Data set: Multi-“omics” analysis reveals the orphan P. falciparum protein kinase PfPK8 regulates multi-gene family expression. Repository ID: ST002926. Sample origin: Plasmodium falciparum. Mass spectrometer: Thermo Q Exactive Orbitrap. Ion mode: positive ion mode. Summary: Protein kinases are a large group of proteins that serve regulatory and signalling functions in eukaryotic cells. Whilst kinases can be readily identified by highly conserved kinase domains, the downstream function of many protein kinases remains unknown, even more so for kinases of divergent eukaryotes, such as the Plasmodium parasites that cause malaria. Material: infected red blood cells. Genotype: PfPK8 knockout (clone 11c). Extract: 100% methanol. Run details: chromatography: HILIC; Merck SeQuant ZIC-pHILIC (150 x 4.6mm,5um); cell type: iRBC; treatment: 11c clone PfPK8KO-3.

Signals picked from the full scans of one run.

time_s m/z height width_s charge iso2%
231 670.187 6.1e5 10 - -
231 606.507 6.1e5 10 1 -
231 648.556 5.2e5 7 - -
231 640.230 4.8e5 5 - -
231 681.526 4.7e5 10 - -
231 850.782 3.2e5 8 - -
231 704.215 3.1e5 9 - -
231 1233.090 2.1e5 6 - -
232 672.130 8.9e5 10 - -
232 299.061 8.1e5 14 - -
232 630.509 7.8e5 13 - -
232 625.561 5.6e5 12 - -
232 920.767 5.4e5 9 - -
232 237.080 5.0e5 7 - -
232 356.070 5.0e5 12 - -
233 876.797 9.9e5 11 - -
233 894.753 9.4e5 8 - -
233 87.511 9.3e5 4 - -
233 513.318 7.5e5 7 - -
233 627.576 7.4e5 12 - -
233 699.502 6.9e5 13 - -
233 485.287 6.2e5 14 - -
233 599.544 3.4e5 15 - -
233 570.189 3.0e5 7 - -
233 92.471 2.8e5 9 - -
234 568.191 1.1e6 10 - -
234 494.172 9.0e5 15 - -
234 552.159 8.7e5 15 1 -
234 1134.291 8.3e5 9 - -
234 765.535 8.2e5 5 - -
234 924.798 8.1e5 10 - -
234 870.752 7.9e5 10 1 -
234 87.735 7.4e5 4 - -
234 449.097 7.1e5 4 - -
234 1203.333 6.1e5 19 - -
234 868.739 3.2e5 11 - -
235 479.178 1.0e6 17 - -
235 480.156 8.3e5 8 - -
235 445.120 7.3e5 12 - -
235 448.099 4.5e5 16 - -
